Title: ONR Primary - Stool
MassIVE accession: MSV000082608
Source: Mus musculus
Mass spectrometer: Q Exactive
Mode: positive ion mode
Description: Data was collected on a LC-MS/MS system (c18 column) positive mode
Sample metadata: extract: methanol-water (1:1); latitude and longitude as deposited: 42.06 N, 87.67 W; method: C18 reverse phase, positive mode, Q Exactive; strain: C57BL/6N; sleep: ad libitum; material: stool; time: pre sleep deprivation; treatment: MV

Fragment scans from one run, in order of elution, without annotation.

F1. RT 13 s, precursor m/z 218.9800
strong (>30%): 218.9834
medium (5-30%): 200.9725 190.9883
weak (<5%): 201.9736 191.9892 172.9778 162.9935 153.0092 134.9986 84.9596

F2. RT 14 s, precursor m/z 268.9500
strong (>30%): 258.9630 240.9524
medium (5-30%): 259.9637 248.9789 241.9531 230.9684
weak (<5%): 212.9587 190.9893 123.0749 122.0709

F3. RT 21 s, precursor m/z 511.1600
strong (>30%): 511.1668 243.1698
medium (5-30%): 364.1696 302.2414 285.0641 244.1727 111.8895 111.0026 51.9778

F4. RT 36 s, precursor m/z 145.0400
strong (>30%): 122.0191
medium (5-30%): 126.0372 121.9659 113.0291 98.0964 97.0077 84.9595
weak (<5%): 84.0810 72.0809 62.9295

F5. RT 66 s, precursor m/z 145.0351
strong (>30%): 122.0191
medium (5-30%): 121.9658 118.0649 97.0072 84.9597 56.9651
weak (<5%): 123.0228 98.0601 90.9478 71.9522

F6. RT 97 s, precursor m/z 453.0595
strong (>30%): 453.0576 282.0278 264.0174
medium (5-30%): 264.0434 256.0504 238.0368
weak (<5%): 339.9327 318.2547 262.9248 220.0278

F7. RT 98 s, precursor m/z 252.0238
strong (>30%): 252.0240
medium (5-30%): 233.0912 207.0764 123.0912 91.9106 67.9399

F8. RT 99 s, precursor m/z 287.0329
strong (>30%): 282.0279 264.0173
medium (5-30%): 256.0493 255.0125 238.0376 220.0287 195.7817 54.9894

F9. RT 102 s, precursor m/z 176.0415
strong (>30%): 153.0260 146.0600 142.0197 133.0140 56.9652
medium (5-30%): 151.0247 128.9506 125.0029 124.0085

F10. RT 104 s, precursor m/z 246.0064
strong (>30%): 238.0383 236.0229 220.0282
medium (5-30%): 224.0227 210.0440 206.0126 202.0172 192.0327 141.8298 56.9652

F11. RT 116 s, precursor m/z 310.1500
strong (>30%): 146.0267
medium (5-30%): 124.9783 100.0214 68.9165 62.9777

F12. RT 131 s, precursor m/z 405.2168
strong (>30%): 132.0840 84.0809
medium (5-30%): 405.2171
weak (<5%): 127.9307 127.1433

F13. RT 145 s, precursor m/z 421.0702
strong (>30%): 421.0718 266.0332 248.0227
medium (5-30%): 230.0126 222.0442
weak (<5%): 284.0437 253.9018 240.0547 220.0283 204.0326

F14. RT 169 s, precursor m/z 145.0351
strong (>30%): 122.0191
medium (5-30%): 121.9661 117.0698 97.0078 84.9597
weak (<5%): 130.0775 105.0701 102.9703 91.0541 78.9971

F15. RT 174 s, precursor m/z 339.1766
strong (>30%): 339.1757
medium (5-30%): 323.8239 321.1704 261.7295 230.0798 160.9663 146.0610 139.0500 70.0655 58.0318

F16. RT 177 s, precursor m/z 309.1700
strong (>30%): 309.1658
weak (<5%): 291.1957 173.8312 112.9267 103.8816 84.0809 55.8997 53.9905

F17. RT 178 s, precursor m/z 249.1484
strong (>30%): 249.1467 231.1379 203.1432 189.1271
medium (5-30%): 185.1322 161.1327 150.1274 145.1015 107.0855 105.0699

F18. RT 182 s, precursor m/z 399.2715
strong (>30%): 399.2717
weak (<5%): 70.0655 64.0907

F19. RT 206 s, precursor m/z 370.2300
strong (>30%): 370.2268
medium (5-30%): 84.0808
weak (<5%): 301.8062 268.1280 226.0533 206.9316 192.0553 84.0704 74.8900 63.0668

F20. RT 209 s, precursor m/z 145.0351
strong (>30%): 122.0191
medium (5-30%): 121.9662 117.0699 97.0076 84.9599
weak (<5%): 130.0776 118.0650 105.0700 104.0087 102.9700

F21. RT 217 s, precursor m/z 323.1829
strong (>30%): 323.1834
medium (5-30%): 305.1747 260.2008 245.1664 172.7880 113.8543 111.0806 105.0699 95.0853 84.0810

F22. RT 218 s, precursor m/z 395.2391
strong (>30%): 395.2411
medium (5-30%): 385.0487 377.2300 367.0406
weak (<5%): 84.0810

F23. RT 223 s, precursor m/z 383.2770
strong (>30%): 383.2768 301.1536
medium (5-30%): 302.1574 273.1588
weak (<5%): 365.1937 359.0844 343.6978 314.0049 70.0656 69.0702

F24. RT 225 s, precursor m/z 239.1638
strong (>30%): 239.1619 221.1531 193.1584 113.0596 97.0647
medium (5-30%): 161.1322 137.0961 127.1113 125.0598 119.0854

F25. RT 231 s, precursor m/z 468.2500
strong (>30%): 344.1728
medium (5-30%): 468.2501 345.1759 343.1654 285.1600 156.0770 110.0713
weak (<5%): 271.1432 164.0709 146.9812

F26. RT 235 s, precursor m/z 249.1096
strong (>30%): 249.1090
medium (5-30%): 203.1798 147.1175 133.1010 121.1009 119.0852 107.0490 95.0857 93.0697 81.0699

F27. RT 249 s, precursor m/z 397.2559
strong (>30%): 397.2610
medium (5-30%): 379.2487 378.2070 349.1070 307.3247 131.0493 107.0851 85.9712

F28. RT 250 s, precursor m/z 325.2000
strong (>30%): 325.1957
medium (5-30%): 307.2430 132.1022 105.0697 95.0855 93.0698 86.0965 83.0494 81.0698 69.0702

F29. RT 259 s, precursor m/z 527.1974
strong (>30%): 527.1990 447.2403 429.2309 411.2207 393.2098 331.0806
medium (5-30%): 509.1895 465.2528 332.0828 315.0491

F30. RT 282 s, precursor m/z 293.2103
strong (>30%): 293.2089 151.1115 95.0854 95.0492
medium (5-30%): 275.2000 177.1275 163.1122 107.0857 93.0698 81.0701
